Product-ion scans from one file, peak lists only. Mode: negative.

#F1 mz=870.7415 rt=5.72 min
	519.549 = 100
	420.827 = 94
	111.670 = 93
	320.439 = 90
	210.455 = 89
	301.559 = 89
	75.099 = 73

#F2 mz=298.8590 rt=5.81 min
	91.317 = 100
	175.550 = 45
	192.517 = 45
	249.007 = 44
	185.556 = 42
	85.645 = 41
	92.450 = 40

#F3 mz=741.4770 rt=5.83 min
	279.233 = 100
	253.217 = 84
	281.249 = 7
	96.969 = 6
	251.205 = 5
	194.947 = 5
	340.082 = 5
	176.936 = 5
	523.991 = 5
	401.865 = 4
	60.060 = 4

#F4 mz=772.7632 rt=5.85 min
	460.818 = 100
	442.806 = 68
	478.829 = 44
	96.970 = 31
	522.773 = 31
	424.796 = 22
	652.723 = 21
	446.433 = 19
	216.929 = 18
	228.132 = 17
	57.889 = 16

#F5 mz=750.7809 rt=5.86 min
	456.847 = 100
	420.825 = 50
	96.970 = 48
	438.835 = 22
	216.929 = 21
	194.947 = 19
	176.937 = 16
	560.129 = 13
	318.875 = 13
	292.926 = 12
	198.916 = 12
	242.769 = 11
	485.005 = 11
	529.426 = 11
	149.080 = 11
	141.968 = 10
	56.076 = 9

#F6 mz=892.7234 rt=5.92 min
	96.969 = 100
	771.796 = 100
	193.867 = 98
	577.822 = 97

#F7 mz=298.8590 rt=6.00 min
	244.107 = 100
	227.764 = 99
	277.836 = 96
	130.035 = 94
	127.106 = 88

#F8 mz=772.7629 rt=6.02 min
	442.806 = 100
	478.828 = 72
	460.819 = 62
	96.969 = 31
	424.794 = 20
	176.935 = 20
	552.195 = 16
	549.903 = 16
	74.103 = 13

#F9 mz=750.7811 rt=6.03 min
	456.847 = 100
	420.824 = 75
	438.836 = 61
	96.970 = 60
	194.946 = 27
	216.928 = 25
	176.936 = 22
	120.992 = 16
	190.881 = 15
	165.960 = 14
	101.941 = 14
	63.967 = 13
	86.941 = 13
	115.131 = 12
	307.205 = 12

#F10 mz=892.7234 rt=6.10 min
	598.792 = 100
	580.775 = 75
	561.948 = 68
	183.795 = 66
	96.970 = 63
	101.042 = 60
	66.057 = 56

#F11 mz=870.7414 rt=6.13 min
	96.970 = 100
	442.806 = 100
	576.807 = 76
	812.972 = 74
	484.510 = 65
	460.823 = 65
	683.921 = 62
	354.076 = 59
	694.699 = 58

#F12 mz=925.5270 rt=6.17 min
	171.006 = 100
	281.249 = 75
	279.231 = 70
	78.959 = 40
	152.996 = 38
	96.970 = 26
	925.531 = 22
	111.981 = 20
	350.891 = 19
	121.837 = 19
	126.144 = 18
	155.155 = 18
	75.879 = 15

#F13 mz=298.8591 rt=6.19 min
	189.083 = 100
	174.035 = 85
	71.073 = 77

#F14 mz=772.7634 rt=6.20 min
	442.808 = 100
	460.819 = 78
	478.830 = 70
	96.970 = 60
	424.800 = 44
	534.697 = 22
	529.216 = 20
	150.987 = 16
	353.741 = 16
	346.764 = 15
	78.089 = 13

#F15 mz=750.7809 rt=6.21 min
	456.847 = 100
	420.825 = 73
	438.835 = 55
	96.969 = 54
	176.936 = 30
	402.815 = 23
	194.947 = 21
	216.929 = 20
	189.130 = 16
	482.311 = 16
	347.146 = 15
	104.925 = 13

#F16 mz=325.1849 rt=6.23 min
	325.184 = 100
	132.093 = 1
	135.107 = 1
	73.042 = 1
	53.945 = 1

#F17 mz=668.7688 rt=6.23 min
	436.791 = 100
	418.784 = 48
	454.802 = 42
	472.814 = 42
	537.207 = 29
	268.109 = 28
	240.301 = 26
	650.467 = 25
	389.088 = 25
	159.970 = 23
	135.035 = 22
	298.277 = 21
	145.990 = 20
	58.934 = 18
	54.000 = 18

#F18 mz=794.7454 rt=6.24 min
	279.232 = 100
	305.252 = 62
	96.970 = 37
	526.743 = 35
	654.030 = 33
	202.207 = 32
	455.448 = 31
	464.788 = 28

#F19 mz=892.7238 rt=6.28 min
	544.757 = 100
	96.969 = 84
	528.628 = 82
	480.519 = 81
	85.865 = 69

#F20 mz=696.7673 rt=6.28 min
	526.746 = 100
	96.970 = 94
	544.753 = 87
	240.228 = 61
	464.787 = 60
	571.095 = 60
	153.030 = 57
	553.114 = 55
	557.736 = 55
	236.163 = 43
	63.933 = 42

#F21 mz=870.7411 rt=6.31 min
	96.969 = 100
	442.807 = 99
	576.801 = 84
	247.124 = 64
	415.104 = 62
	455.786 = 60
	397.441 = 59
	617.434 = 56
	77.074 = 52
	89.930 = 46
	98.094 = 45

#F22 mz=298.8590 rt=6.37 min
	91.324 = 100
	111.152 = 48
	107.693 = 45
	63.956 = 45
	79.812 = 42
	53.232 = 33

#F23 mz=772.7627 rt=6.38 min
	96.970 = 100
	78.959 = 27
	478.829 = 5
	460.817 = 5
	660.520 = 5
	442.806 = 4
	168.044 = 4
	278.742 = 3
	695.429 = 3
	277.217 = 3
	374.697 = 3
	106.893 = 2

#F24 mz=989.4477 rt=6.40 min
	216.928 = 100
	198.918 = 61
	96.970 = 41
	78.959 = 17
	176.936 = 6
	748.124 = 6
	157.098 = 5
	401.043 = 5
	91.936 = 5
	784.564 = 5
	274.946 = 5

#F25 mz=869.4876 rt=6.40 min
	96.970 = 100
	78.959 = 14
	771.509 = 11
	659.513 = 10
	194.946 = 8
	176.936 = 7
	128.970 = 2
	353.892 = 2

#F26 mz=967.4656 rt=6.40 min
	96.970 = 100
	771.506 = 34
	78.959 = 26
	194.946 = 16
	176.936 = 9
	659.510 = 7
	533.764 = 5
	499.675 = 4
	124.139 = 4
	91.014 = 4
	138.153 = 3
	70.098 = 3

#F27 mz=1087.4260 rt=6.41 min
	216.928 = 100
	198.918 = 49
	96.970 = 29
	78.959 = 19
	314.907 = 8
	874.302 = 6
	87.927 = 5
	176.937 = 5
	250.312 = 5
	81.058 = 4

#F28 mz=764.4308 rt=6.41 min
	303.233 = 100
	666.449 = 29
	380.219 = 13
	259.242 = 9
	565.146 = 9
	96.960 = 8
	199.056 = 8
	289.112 = 8
	108.073 = 7

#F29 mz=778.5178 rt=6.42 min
	778.516 = 100
	158.969 = 8
	96.970 = 7
	66.927 = 5

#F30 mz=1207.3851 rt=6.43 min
	300.867 = 100
	336.888 = 51
	318.877 = 45
	216.927 = 40
	198.918 = 28
	183.882 = 28
	124.161 = 26
	307.671 = 23

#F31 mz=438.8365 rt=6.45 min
	96.970 = 100
	300.865 = 32
	78.959 = 21
	419.419 = 21
	194.903 = 19
	305.954 = 18
	76.111 = 16

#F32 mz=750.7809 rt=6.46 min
	456.844 = 100
	96.970 = 51
	438.835 = 50
	420.826 = 49
	194.946 = 29
	216.928 = 19
	355.197 = 14
	402.819 = 14
	514.273 = 13
	197.047 = 12
	69.992 = 10

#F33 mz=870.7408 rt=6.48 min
	96.969 = 100
	460.816 = 85
	329.966 = 46
	257.163 = 45
	180.933 = 43
	300.295 = 42

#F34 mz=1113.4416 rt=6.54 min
	216.929 = 100
	198.918 = 61
	96.970 = 37
	78.959 = 20
	698.262 = 6
	344.256 = 6
	111.050 = 5
	94.997 = 5

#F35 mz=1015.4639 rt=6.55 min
	216.928 = 100
	198.918 = 80
	96.970 = 62
	78.958 = 21
	449.957 = 7
	988.758 = 7
	256.830 = 7
	521.947 = 7
	194.946 = 6
	135.831 = 6
	599.755 = 6
	483.356 = 6
	216.005 = 6
	197.029 = 6
	88.091 = 5

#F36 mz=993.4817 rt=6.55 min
	96.970 = 100
	78.959 = 40
	797.522 = 35
	685.528 = 17
	194.947 = 8
	176.937 = 6
	501.898 = 4
	100.084 = 3

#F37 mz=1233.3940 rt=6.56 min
	318.877 = 100
	336.887 = 79
	300.866 = 69
	216.928 = 41
	96.970 = 15
	117.123 = 9
	678.744 = 9
	336.852 = 9

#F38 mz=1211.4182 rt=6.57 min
	216.928 = 100
	198.917 = 52
	96.969 = 18
	928.723 = 14
	88.943 = 11

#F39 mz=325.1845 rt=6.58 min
	325.184 = 100
	91.316 = 4
	183.012 = 3
	260.030 = 1

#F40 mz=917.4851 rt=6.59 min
	96.969 = 100
	198.918 = 75
	216.928 = 58
	78.959 = 15

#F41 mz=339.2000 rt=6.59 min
	339.200 = 100
	233.358 = 3
	231.985 = 3
	121.273 = 3

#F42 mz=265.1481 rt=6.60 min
	265.148 = 100
	96.960 = 31
	121.528 = 1

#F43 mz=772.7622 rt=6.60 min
	281.249 = 100
	279.233 = 100
	280.237 = 71
	282.252 = 70
	253.218 = 7
	307.266 = 6
	460.818 = 6
	442.805 = 5
	308.268 = 3
	478.828 = 3
	254.222 = 3
	152.996 = 3
	283.255 = 2
	96.970 = 2

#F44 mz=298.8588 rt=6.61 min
	213.105 = 100
	216.813 = 94
	127.134 = 92

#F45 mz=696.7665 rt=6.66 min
	526.746 = 100
	464.789 = 77
	253.784 = 72
	132.146 = 56
	91.063 = 53
	266.961 = 53
	132.128 = 50
	96.034 = 48

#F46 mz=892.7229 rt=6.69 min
	598.788 = 100
	814.422 = 91
	655.994 = 89
	408.080 = 88
	393.024 = 88
	100.940 = 87
	596.177 = 86
	281.251 = 79
	96.892 = 74
	216.925 = 73
	131.039 = 69

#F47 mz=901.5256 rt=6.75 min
	171.007 = 100
	78.959 = 66
	255.233 = 56
	152.996 = 38
	901.523 = 34
	281.249 = 26
	391.226 = 16
	673.479 = 9
	689.265 = 8
	342.851 = 7
	730.114 = 7
	372.458 = 7
	70.027 = 5

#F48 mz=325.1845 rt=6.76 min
	325.184 = 100
	183.011 = 2
	312.668 = 1
	191.170 = 1
	98.133 = 1
	89.912 = 1
	63.904 = 1
	102.060 = 1

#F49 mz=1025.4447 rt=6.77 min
	807.505 = 100
	241.012 = 25
	851.352 = 21
	631.230 = 21
	730.487 = 20
	706.242 = 19
	306.359 = 19
	852.081 = 17
	75.999 = 15
	348.702 = 15

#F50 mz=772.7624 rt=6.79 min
	281.249 = 100
	279.233 = 100
	280.236 = 76
	282.252 = 76
	460.816 = 7
	253.218 = 7
	152.996 = 6
	307.264 = 6
	96.970 = 5
	283.257 = 3
	442.811 = 3
	478.834 = 3
	254.221 = 3
	424.797 = 2
	255.232 = 2

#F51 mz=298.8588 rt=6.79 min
	185.557 = 100
	88.461 = 94
	265.689 = 93

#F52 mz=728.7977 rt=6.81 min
	434.865 = 100
	596.205 = 73
	491.484 = 63

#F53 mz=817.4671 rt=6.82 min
	281.249 = 100
	227.202 = 46
	719.486 = 45
	529.183 = 6
	96.961 = 5
	152.995 = 5
	430.427 = 5
	56.940 = 4

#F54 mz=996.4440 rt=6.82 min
	96.970 = 100
	176.936 = 34
	78.959 = 33
	194.946 = 20
	800.490 = 7
	552.622 = 6
	176.170 = 5
	132.134 = 5
	422.363 = 5
	104.085 = 5

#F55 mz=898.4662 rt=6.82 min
	96.970 = 100
	78.959 = 23
	176.936 = 15
	194.947 = 8
	894.031 = 4
	194.813 = 4
	580.381 = 4
	288.168 = 4
	212.035 = 4
	454.735 = 4
	487.234 = 4
	81.097 = 4
	317.801 = 3
	374.980 = 3
	563.710 = 3
	308.380 = 3
	307.115 = 3
	117.912 = 3

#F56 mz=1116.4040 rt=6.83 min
	216.928 = 100
	198.918 = 48
	96.970 = 45
	176.936 = 9
	314.905 = 8
	78.959 = 7
	223.948 = 7
	194.945 = 6
	157.966 = 6
	109.055 = 5
	77.874 = 5
	87.883 = 5

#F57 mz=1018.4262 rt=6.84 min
	216.928 = 100
	198.918 = 66
	96.970 = 50
	590.230 = 12
	78.959 = 11
	773.825 = 10
	433.035 = 10
	438.791 = 9
	279.896 = 9
	423.653 = 9
	138.980 = 8
	168.171 = 8

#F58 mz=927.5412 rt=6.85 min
	171.006 = 100
	281.249 = 85
	78.959 = 56
	152.996 = 38
	699.493 = 13
	927.547 = 9
	383.982 = 8
	87.921 = 7
	118.853 = 6

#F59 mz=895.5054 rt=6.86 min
	96.970 = 100
	797.539 = 49
	96.960 = 29
	281.248 = 28
	305.248 = 28
	307.265 = 20
	279.234 = 17
	811.432 = 16
	106.054 = 14
	280.972 = 13
	141.916 = 12
	63.970 = 12

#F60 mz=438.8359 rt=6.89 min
	96.969 = 100
	300.867 = 91
	78.959 = 56
	266.115 = 55
	134.975 = 49
	50.999 = 38

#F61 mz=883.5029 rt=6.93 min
	96.970 = 100
	78.959 = 31
	785.529 = 15
	673.525 = 7
	176.936 = 6
	194.948 = 5
	211.144 = 5
	520.786 = 4
	281.959 = 4
	160.971 = 4
	745.050 = 4
	358.207 = 4
	164.995 = 4
	129.154 = 4
	92.990 = 4

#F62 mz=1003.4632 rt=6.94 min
	216.928 = 100
	198.918 = 74
	96.969 = 43
	78.959 = 14
	727.059 = 11
	500.551 = 11
	808.093 = 11
	738.439 = 10
	703.647 = 10
	382.902 = 9
	143.142 = 9
	91.982 = 8
	87.935 = 8

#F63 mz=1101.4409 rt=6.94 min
	216.929 = 100
	198.917 = 60
	96.970 = 36
	314.905 = 13
	194.947 = 10
	701.950 = 8
	149.918 = 7
	550.121 = 7
	499.379 = 7

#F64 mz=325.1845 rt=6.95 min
	325.184 = 100
	183.012 = 3
	89.930 = 1
	72.003 = 1
	55.072 = 1

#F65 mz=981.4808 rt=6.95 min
	96.970 = 100
	785.524 = 35
	78.959 = 14
	194.948 = 13
	673.531 = 13
	811.407 = 10
	364.321 = 9
	175.065 = 7

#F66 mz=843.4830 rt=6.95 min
	281.249 = 100
	745.502 = 45
	253.218 = 42
	96.960 = 6
	282.252 = 4
	152.996 = 4
	152.832 = 4
	466.658 = 4
	297.161 = 3
	251.235 = 3

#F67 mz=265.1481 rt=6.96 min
	265.148 = 100
	96.960 = 32
	109.096 = 1

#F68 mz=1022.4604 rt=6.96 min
	96.970 = 100
	78.959 = 34
	176.936 = 12
	194.946 = 12
	901.274 = 11
	898.790 = 9
	743.087 = 8
	160.843 = 7
	301.272 = 7

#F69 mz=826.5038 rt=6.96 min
	96.970 = 100
	78.959 = 27
	278.909 = 4
	57.984 = 4
	422.026 = 4
	531.328 = 4
	293.878 = 4
	66.912 = 3

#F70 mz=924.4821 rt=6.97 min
	96.970 = 100
	78.959 = 31
	176.936 = 22
	194.946 = 9
	469.129 = 7
	448.082 = 6
	508.189 = 6
	413.768 = 6
	283.270 = 6
	330.697 = 6
	205.812 = 6

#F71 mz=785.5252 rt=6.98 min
	96.970 = 100
	78.959 = 25
	293.248 = 15
	785.531 = 14
	307.264 = 13
	673.520 = 7
	281.248 = 7
	295.265 = 6
	279.233 = 5
	162.802 = 4
	178.998 = 4
	141.066 = 3
	211.009 = 3
	91.059 = 3
	194.947 = 3
	70.103 = 3

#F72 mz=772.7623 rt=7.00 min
	279.233 = 100
	281.249 = 90
	280.237 = 76
	282.252 = 66
	442.805 = 43
	152.996 = 15
	255.233 = 14
	256.237 = 13
	478.830 = 13
	460.817 = 12
	305.249 = 10
	424.799 = 10
	96.970 = 8
	109.967 = 7
	230.740 = 7

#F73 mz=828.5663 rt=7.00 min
	828.569 = 100
	288.293 = 81
	241.218 = 69
	241.012 = 59
	152.996 = 44
	96.970 = 25
	223.001 = 13
	377.212 = 12
	78.959 = 10
	274.003 = 8
	393.189 = 7
	470.757 = 7

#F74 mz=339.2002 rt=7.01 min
	339.200 = 100
	96.969 = 4
	258.123 = 3
	305.253 = 3
	106.135 = 3
	144.907 = 3
	64.905 = 3

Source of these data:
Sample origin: Homo sapiens
Mass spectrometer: Thermo Q Exactive Orbitrap
Extract: butanol-methanol (1:1)
Strain: LNCaP AI
Method: negative polarity, reversed-phase C18
Material: LNCaP AI cells
This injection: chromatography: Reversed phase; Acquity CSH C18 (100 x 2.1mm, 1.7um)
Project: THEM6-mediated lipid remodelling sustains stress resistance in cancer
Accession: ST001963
